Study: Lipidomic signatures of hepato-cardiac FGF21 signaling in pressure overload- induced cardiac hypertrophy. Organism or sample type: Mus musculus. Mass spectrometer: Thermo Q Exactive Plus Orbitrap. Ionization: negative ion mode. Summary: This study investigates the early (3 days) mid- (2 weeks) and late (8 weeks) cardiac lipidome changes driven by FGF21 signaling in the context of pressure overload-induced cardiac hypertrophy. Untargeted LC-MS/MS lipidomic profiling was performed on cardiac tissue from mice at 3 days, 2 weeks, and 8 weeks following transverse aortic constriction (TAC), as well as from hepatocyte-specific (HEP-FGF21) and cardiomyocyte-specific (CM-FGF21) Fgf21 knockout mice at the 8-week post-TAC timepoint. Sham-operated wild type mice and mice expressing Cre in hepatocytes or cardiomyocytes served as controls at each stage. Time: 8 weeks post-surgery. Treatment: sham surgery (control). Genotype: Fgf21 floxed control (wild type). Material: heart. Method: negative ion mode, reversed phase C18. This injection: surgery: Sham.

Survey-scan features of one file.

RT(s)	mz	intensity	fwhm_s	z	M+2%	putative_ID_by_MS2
22	199.8502	7.7e5	26	-	-
31	180.8584	7.1e5	25	-	-
31	178.8577	4.8e5	26	-	-
31	177.8588	4.8e5	19	-	-
31	174.8598	4.0e5	28	-	-
34	204.9395	6.5e5	13	-	-
34	180.9720	6.2e5	6	-	-
34	201.9399	4.9e5	12	-	-
34	198.9409	4.1e5	13	-	-
35	241.1191	2.2e6	5	1	-
35	162.8922	2.0e6	11	-	-
35	160.8914	1.3e6	8	-	-
35	159.8926	1.3e6	13	-	-
35	156.8936	1.3e6	11	-	-
35	161.8928	8.6e5	11	-	-
35	164.8943	8.0e5	11	-	-
35	158.8919	7.4e5	8	-	-
35	202.9261	4.7e5	6	-	-
35	202.9388	4.4e5	13	-	-
35	163.0021	4.3e5	6	-	-
37	190.8873	1.3e6	29	-	-
37	188.8866	9.5e5	22	-	-
37	192.8894	5.5e5	25	-	-
37	186.8870	4.6e5	30	-	-
37	216.8531	4.5e5	37	-	-
37	171.0651	4.3e5	6	-	-
39	158.9758	3.6e6	7	1	16
39	200.8580	3.5e6	37	-	-
39	199.8501	1.0e6	11	-	-
39	272.9591	1.0e6	8	1	34
39	187.8877	8.4e5	25	-	-
39	201.8581	8.0e5	37	1	-
39	161.8844	7.1e5	35	-	-
39	184.8887	7.1e5	26	-	-
39	222.8776	6.1e5	24	-	-
39	159.8836	5.3e5	21	-	-
39	189.8879	5.1e5	14	-	-
39	158.8848	4.7e5	10	-	-
39	242.1759	4.6e5	8	-	-
41	225.1239	3.8e7	6	1	1	C11H17N2O3-
42	240.8249	6.0e5	37	-	-
43	243.8239	6.8e5	37	-	-
44	309.1710	1.4e6	4	1	-
44	265.1480	1.1e6	4	1	-
44	258.9008	4.9e5	31	-	-
46	293.1760	3.9e7	4	1	-
46	236.1050	9.6e6	4	1	-
46	221.1540	5.0e6	4	-	-
46	239.1285	3.2e6	4	1	-
46	195.1381	2.7e6	4	1	-
46	297.1529	1.0e6	5	1	8
46	409.0964	7.7e5	4	-	-
46	431.1843	6.4e5	4	-	-
47	199.8502	9.6e5	14	-	-
47	246.8236	9.5e5	37	-	-
47	156.8936	6.2e5	24	-	-
49	311.1690	1.9e6	5	1	5	C17H27O3S-
49	242.8232	4.0e5	37	-	-
50	244.8228	6.7e5	37	-	-
53	336.8562	5.5e5	35	1	-
54	325.1847	2.3e6	5	1	4
55	612.3311	9.7e6	4	1	6	LPC 22:6, C30H50NO7P [M+HCOO]-
56	508.2680	1.2e7	6	1	3
57	524.2783	6.3e6	4	1	4	LPE 22:6, C27H44NO7P [M-H]-
58	588.3312	2.3e6	5	1	5	LPC 20:4, C28H50NO7P [M+HCOO]-
60	564.3311	6.1e6	6	1	-	LPC 18:2, C26H50NO7P [M+HCOO]-
60	552.2737	1.4e6	3	1	5
60	500.2788	6.1e5	5	1	-
60	184.8887	4.2e5	25	-	-
61	339.2003	1.6e6	6	1	5
62	188.8866	4.4e5	3	-	-
63	279.2331	4.8e5	4	1	-
65	244.8970	5.4e5	24	-	-
69	225.1239	4.6e5	21	-	-
69	464.2779	3.0e7	4	1	3
69	929.5648	4.4e5	3	-	-	C44H87N2O14P2-
69	258.9008	3.9e5	7	-	-
70	156.8936	5.7e5	6	-	-
70	187.8878	5.0e5	62	-	-
70	188.8866	4.9e5	13	-	-
72	473.2827	5.0e5	5	1	-	C28H42O4P-
74	540.3307	4.3e7	4	1	5
74	480.3098	1.3e6	4	1	-
74	1035.6643	5.6e5	3	1	15
74	255.2329	4.5e5	5	1	-
74	654.3088	3.9e5	4	1	-
77	566.3468	2.7e6	6	1	6
77	452.2787	1.8e6	4	1	3	LPE 16:0, C21H44NO7P [M-H]-
78	156.8936	5.2e5	27	-	-
79	188.8866	4.7e5	25	-	-
81	478.2942	5.2e5	4	1	-	LPE 18:1, C23H46NO7P [M-H]-
86	554.3467	2.4e6	5	1	5
86	199.8502	8.9e5	15	-	-
86	244.8229	6.3e5	27	-	-
87	436.2838	7.3e5	4	1	-
90	246.8236	9.5e5	26	-	-
92	462.2995	4.7e5	4	1	-
93	336.8563	5.2e5	27	1	-
93	184.8887	4.0e5	32	-	-
94	244.8970	7.7e5	26	-	-
103	568.3620	3.3e7	5	1	5
103	508.3410	7.7e5	5	1	-	C25H51NO7P-
103	1091.7265	4.3e5	4	1	22
104	215.0092	4.8e5	41	-	-
107	188.8866	4.1e5	7	-	-
108	480.3098	3.8e6	4	1	4
115	156.8936	5.5e5	61	-	-
115	507.1498	4.6e5	4	-	-
115	150.8883	4.0e5	4	-	-
115	161.8928	3.9e5	10	-	-
116	199.8502	1.1e6	50	-	-
116	198.9034	3.9e5	15	-	-
125	464.3149	9.0e5	5	1	-
125	188.8866	4.7e5	94	-	-
144	187.8878	4.3e5	45	-	-
146	465.3045	6.5e5	5	1	6
159	199.8502	8.8e5	8	-	-
161	358.1778	5.1e5	5	1	-
162	355.1589	4.0e5	4	-	-
167	200.8580	6.8e6	7	-	-
167	158.9742	4.8e6	6	1	3
167	535.1813	4.6e6	5	1	38
167	473.2212	4.2e6	5	1	-
167	242.9057	3.8e6	7	1	7
167	457.2267	3.6e6	5	1	-
167	532.1818	3.3e6	5	-	-
167	533.1805	3.3e6	5	-	-
167	529.1826	2.7e6	5	1	66
167	534.1822	2.3e6	5	-	-
167	199.8502	1.8e6	12	-	-
167	201.8581	1.5e6	7	1	3
167	150.8883	1.1e6	6	-	-
167	258.9008	1.1e6	7	-	-
167	243.9057	8.5e5	7	1	-
167	198.8635	7.6e5	7	-	-
167	216.8531	7.1e5	7	-	-
167	159.9743	5.7e5	5	-	-
167	217.8776	5.4e5	113	-	-
167	489.2163	5.2e5	5	-	-
167	723.5955	4.3e5	5	1	-
167	202.8563	3.9e5	7	-	-
167	326.1881	3.9e5	14	-	-
200	244.8970	2.2e6	108	-	-
200	198.9034	8.4e5	108	-	-
202	865.5034	5.7e6	4	1	15
204	199.8502	8.0e5	15	-	-
208	188.8866	4.2e5	7	-	-
211	188.8866	4.5e5	4	-	-
213	841.5032	7.2e5	4	1	19	PG 42:10, C48H75O10P [M-H]-
213	204.9396	4.1e5	45	-	-
216	867.5193	6.6e5	4	1	18	PG 44:11, C50H77O10P [M-H]-
218	243.8992	3.0e6	116	-	-
218	199.8502	9.3e5	19	-	-
218	383.1902	3.9e5	4	-	-
219	817.5037	3.6e6	5	1	14	PG 40:8, C46H75O10P [M-H]-
219	245.8946	1.2e6	116	-	-
225	184.8887	4.0e5	68	-	-
227	187.8878	4.9e5	53	-	-
227	242.8233	4.4e5	124	-	-
228	188.8866	4.9e5	87	-	-
231	199.8502	8.1e5	7	-	-
231	156.8936	5.7e5	103	-	-
231	333.8566	4.1e5	123	-	-
233	187.8878	4.6e5	9	-	-
233	248.8256	4.5e5	122	-	-
233	240.8250	7.2e5	124	-	-
233	334.8556	4.4e5	123	-	-
238	769.5033	9.7e5	6	1	11
240	246.8236	1.1e6	124	-	-
241	199.8502	8.3e5	11	-	-
242	896.5459	7.8e5	5	1	17	PC 42:11, C50H78NO8P [M+HCOO]-
245	190.8874	7.4e5	83	-	-
245	187.8878	4.6e5	13	-	-
246	161.8844	4.3e5	226	-	-
252	872.5457	2.8e6	7	1	16	PC 40:9, C48H78NO8P [M+HCOO]-
253	204.9395	3.9e5	13	-	-
255	808.4932	4.3e5	5	1	11	PE 42:11, C47H72NO8P [M-H]-
255	199.8502	8.5e5	11	-	-
255	245.8242	4.4e5	124	-	-
255	187.8878	4.0e5	7	-	-
259	819.5193	1.0e6	6	1	15	C46H77O10P [M-H]-
261	199.8502	8.5e5	11	-	-
262	336.8563	6.2e5	123	-	-
265	204.9395	4.5e5	12	-	-
265	922.5617	4.1e6	5	1	19	PC 44:12, C52H80NO8P [M+HCOO]-
266	784.4933	4.0e6	5	1	12	PE 40:9, C45H72NO8P [M-H]-
266	844.5143	4.5e5	6	1	20	C47H75NO10P-
269	848.5456	1.5e6	7	1	12	PC 38:7, C46H78NO8P [M+HCOO]-
270	719.5354	4.7e5	6	1	11
273	881.5198	1.5e6	4	1	15	PI 38:6, C47H79O13P [M-H]-
273	244.8229	7.8e5	124	-	-
273	156.8936	5.3e5	22	-	-
274	822.5303	1.8e6	6	1	-	PC 36:6, C44H76NO8P [M+HCOO]-
274	187.8878	4.6e5	27	-	-
275	243.8240	7.6e5	123	-	-
278	824.5462	1.4e6	5	1	13	PC 36:5, C44H78NO8P [M+HCOO]-
280	834.5093	1.4e6	5	1	14	PE 44:12, C49H74NO8P [M-H]-
282	745.5513	1.4e6	7	1	9	SM 34:2;O2, C39H77N2O6P [M+HCOO]-
282	898.5617	2.9e6	7	1	18	PC 42:10, C50H80NO8P [M+HCOO]-
284	760.4931	4.9e5	6	1	11	PE 38:7, C43H72NO8P [M-H]-
284	771.5190	4.8e5	6	1	12
284	810.5091	3.9e5	5	1	19
286	198.9034	4.1e5	10	-	-
288	848.5457	5.3e6	11	1	14	PC 38:7, C46H78NO8P [M+HCOO]-
288	924.5776	1.3e6	7	1	18
289	199.8502	6.9e5	13	-	-
290	187.8878	3.9e5	8	-	-
291	857.5195	2.2e6	5	1	14
291	156.8936	4.5e5	4	-	-
294	156.8936	6.0e5	3	-	-
294	793.5032	4.4e5	7	1	-	PG 38:6, C44H75O10P [M-H]-
296	156.8936	6.3e5	25	-	-
296	814.5402	6.1e5	8	1	19	C47H78NO8P [M-H]-
296	187.8877	4.9e5	11	-	-
296	745.6109	4.8e5	10	1	13
296	768.4979	4.7e5	6	1	-
296	164.8943	4.1e5	22	-	-
297	874.5612	6.5e7	8	1	16
297	204.9395	6.9e5	34	-	-
297	161.8844	4.4e5	19	-	-
298	202.9388	5.1e5	10	-	-
299	883.5345	1.1e6	7	1	18
299	159.8926	6.2e5	21	-	-
300	760.4929	3.1e6	6	1	12	PE 38:7, C43H72NO8P [M-H]-
300	810.5087	9.9e5	6	1	13	PE 42:10, C47H74NO8P [M-H]-
301	833.5194	7.2e5	6	1	11	PI 34:2, C43H79O13P [M-H]-
304	848.5458	1.3e6	8	1	14
306	199.8502	4.8e5	7	-	-
307	244.8970	4.5e5	9	-	-
309	243.8992	1.2e6	10	1	38
309	733.5512	1.2e6	7	1	11	SM 33:1;O2, C38H77N2O6P [M+HCOO]-
309	859.5353	1.0e6	5	1	16
310	190.8873	6.4e5	19	-	-
311	836.5455	6.2e6	6	1	14	PC 37:6, C45H78NO8P [M+HCOO]-
311	242.9056	7.4e5	12	-	-
311	859.5882	5.2e5	50	-	-
311	199.8501	4.7e5	5	-	-
312	820.5142	2.0e6	8	1	14
313	244.8228	4.7e5	15	-	-
314	158.0810	4.4e5	95	-	-
317	786.5088	5.1e7	7	1	14
317	886.4337	1.6e6	5	1	20
317	180.8584	4.6e5	8	-	-
317	964.3890	4.2e5	5	1	38
318	935.4378	6.4e5	8	1	-
319	850.5609	1.0e7	7	1	16
319	900.5768	9.0e5	8	1	17	PC 42:9, C50H82NO8P [M+HCOO]-
320	824.5456	3.1e6	8	1	-	PC 36:5, C44H78NO8P [M+HCOO]-
320	172.0967	4.0e5	95	-	-
321	736.4931	5.6e5	6	1	-	PE 36:5, C41H72NO8P [M-H]-
322	846.5296	1.1e6	8	1	13	C45H78NNaO10P-
323	876.5771	2.6e6	7	1	15	PC 40:7, C48H82NO8P [M+HCOO]-
323	760.4930	6.0e5	7	1	9	C43H71NO8P-
323	763.5613	5.0e5	6	1	-
326	244.8970	5.1e5	9	-	-
326	718.4825	4.1e5	7	1	11
327	745.5036	6.1e6	8	1	10	PG 34:2, C40H75O10P [M-H]-
327	862.5612	1.4e6	10	1	14
327	242.9056	9.0e5	10	-	-
328	800.5454	1.1e6	23	1	-	PC 34:3, C42H78NO8P [M+HCOO]-
330	190.8873	6.2e5	9	-	-
331	748.4930	7.0e5	7	1	12
332	858.5663	1.2e6	8	1	12
332	871.5352	5.2e5	6	1	15	PI 37:4, C46H81O13P [M-H]-
333	826.5616	1.7e7	6	1	13
333	812.5458	8.1e5	6	1	16
333	190.8873	6.4e5	12	-	-
333	156.8936	5.3e5	22	-	-
333	843.5931	4.0e5	41	1	-
337	744.4984	4.0e5	7	-	-
339	762.5088	4.2e6	7	1	12	PE 38:6, C43H74NO8P [M-H]-
339	812.5249	2.5e6	7	1	14	PE 42:9, C47H76NO8P [M-H]-
339	201.8581	4.0e5	14	-	-
340	736.4933	7.8e5	7	1	14	PE 36:5, C41H72NO8P [M-H]-
340	244.8229	6.1e5	13	-	-
340	243.8240	6.0e5	13	1	-
341	246.8236	8.7e5	13	-	-
341	240.8250	5.9e5	12	-	-
341	199.8502	5.9e5	14	-	-
342	200.8580	1.7e6	14	-	-
342	244.8970	8.2e5	11	-	-
342	336.8562	4.7e5	14	1	-
343	774.5088	1.7e6	9	1	12	PE 39:7, C44H74NO8P [M-H]-
343	860.5839	4.0e5	8	1	19
344	788.5248	3.4e6	6	1	12
344	243.8992	1.4e6	13	1	39
345	491.3417	2.2e6	7	1	9
346	788.5451	5.7e5	5	1	-
350	201.9399	5.4e5	51	-	-
352	747.5664	8.1e6	7	1	16
352	804.5191	3.1e6	10	1	13
352	164.8943	8.0e5	4	-	-
352	729.6157	5.3e5	52	1	-
352	850.5608	2.0e8	8	1	16
352	158.8917	7.9e5	11	-	-
352	159.8835	6.9e5	13	-	-
352	204.9395	6.5e5	52	-	-
352	840.5329	4.9e5	11	1	-
353	162.8920	2.1e6	8	-	-
353	790.5403	1.9e6	9	1	12
353	156.8933	1.3e6	7	-	-
353	159.8924	1.3e6	7	-	-
353	187.8875	1.2e6	11	-	-
353	222.8773	7.9e5	10	-	-
353	192.8892	7.8e5	5	-	-
353	155.8856	7.0e5	10	-	-
353	186.8868	6.3e5	11	-	-
353	220.8766	6.1e5	11	-	-
353	198.9408	5.0e5	50	-	-
353	219.8777	4.4e5	11	-	-
353	160.8859	4.0e5	7	-	-
353	216.8787	3.9e5	12	-	-
354	190.8871	1.8e6	11	-	-
354	160.8913	1.7e6	11	-	-
354	188.8864	1.1e6	11	-	-
354	184.8885	1.0e6	11	-	-
354	161.8926	8.0e5	11	-	-
354	189.8877	6.7e5	11	-	-
354	164.8941	6.1e5	15	-	-
355	909.5505	5.1e6	6	1	16	PI 40:6, C49H83O13P [M-H]-
355	738.5085	2.8e6	6	1	15	PE 36:4, C41H74NO8P [M-H]-
355	156.8939	1.2e6	5	-	-
355	161.8842	9.3e5	15	1	40
355	158.8847	6.1e5	18	-	-
355	964.5375	5.5e5	11	1	-
356	770.5135	3.1e7	6	1	13
356	563.2275	9.4e5	4	1	36
356	867.5511	7.6e5	10	1	20
356	560.2282	7.5e5	4	-	-
356	561.2266	6.9e5	4	-	-
356	557.2290	5.7e5	4	-	-
356	562.2285	5.0e5	4	-	-
356	834.5305	4.1e5	6	-	-
357	830.5352	1.6e6	7	1	13
357	870.4386	1.1e6	5	1	20
357	886.4334	6.5e5	5	1	-
358	202.9387	4.6e5	12	-	-
360	750.5297	4.5e5	7	1	-	C38H76NO8P [M+HCOO]-
364	876.5768	2.0e7	8	1	15
365	161.8928	4.5e5	10	-	-
367	156.8935	5.7e5	15	-	-
368	773.5822	1.2e6	8	1	13	SM 36:2;O2, C41H81N2O6P [M+HCOO]-
370	834.5303	1.6e7	8	1	14	PS 40:6, C46H78NO10P [M-H]-
371	200.8579	7.8e5	9	-	-
374	732.4981	6.7e5	8	1	12
374	790.7017	5.2e5	10	-	-
374	791.7075	4.2e5	9	1	-
374	776.5451	1.3e6	9	1	11
374	180.8584	4.7e5	11	-	-
378	892.5350	2.6e6	13	1	22
378	985.4752	7.4e5	5	1	27
379	902.5916	4.3e5	7	1	-	PC 42:8, C50H84NO8P [M+HCOO]-
379	885.5502	6.0e7	7	1	15
380	937.3891	8.3e5	10	-	-
381	934.3898	5.6e5	9	1	72
381	762.5085	1.2e8	8	1	12	PE 38:6, C43H74NO8P [M-H]-
381	826.5610	4.4e7	8	1	14
382	766.5392	4.4e5	8	1	-
383	862.4335	5.1e6	9	1	17
383	821.5345	1.7e6	7	1	19
383	911.5662	1.5e6	7	1	19	PI 40:5, C49H85O13P [M-H]-
383	940.3890	1.2e6	9	1	40
383	938.3893	1.0e6	8	1	-
384	746.5137	7.9e5	7	-	-
387	852.5764	1.7e7	10	1	15	PC 38:5, C46H82NO8P [M+HCOO]-
387	720.4979	1.1e6	6	1	17	C41H72NO7P [M-H]-
387	162.8921	5.9e5	19	-	-
390	937.4537	4.7e5	9	1	18
391	788.5244	9.0e7	7	1	14	PE 40:7, C45H76NO8P [M-H]-
391	888.4493	4.5e6	7	1	20
391	966.4046	1.2e6	9	1	37
391	749.5817	1.1e6	7	1	10	SM 34:0;O2, C39H81N2O6P [M+HCOO]-
391	964.4048	9.5e5	7	1	-
391	963.4049	8.1e5	7	-	-
391	864.5768	5.5e5	10	1	15	C48H83NO10P-
392	861.5501	6.0e6	6	1	12	PI 36:2, C45H83O13P [M-H]-
392	847.4437	1.3e6	7	1	19
392	960.4055	6.5e5	8	1	59
395	747.5190	2.8e7	8	1	11	PG 34:1, C40H77O10P [M-H]-
395	834.5662	2.5e7	8	1	15
395	878.5924	8.3e5	10	1	17
396	742.5405	4.2e5	9	1	15
397	802.5613	3.8e7	9	1	13
398	810.5294	1.5e6	12	1	13
399	752.5499	2.9e6	9	1	13
400	162.8922	8.9e5	36	-	-
401	190.8873	5.7e5	16	-	-
402	158.0810	4.4e5	37	-	-
403	159.8926	5.3e5	6	-	-
403	836.5450	5.0e5	10	1	16
404	722.5139	5.0e5	7	1	10
407	864.5767	8.5e6	8	1	15	PC 39:6, C47H82NO8P [M+HCOO]-
407	848.5454	4.7e6	9	1	-
407	860.5817	3.2e6	9	1	14
407	761.5821	1.9e6	8	1	11
407	814.5402	1.2e6	7	1	13	PE 42:8, C47H78NO8P [M-H]-
407	156.8936	5.0e5	13	-	-
408	828.5772	1.4e7	11	1	13
408	738.5090	9.1e6	8	1	11	PE 36:4, C41H74NO8P [M-H]-
408	797.5347	3.9e5	8	1	-	PG 38:4, C44H79O10P [M-H]-
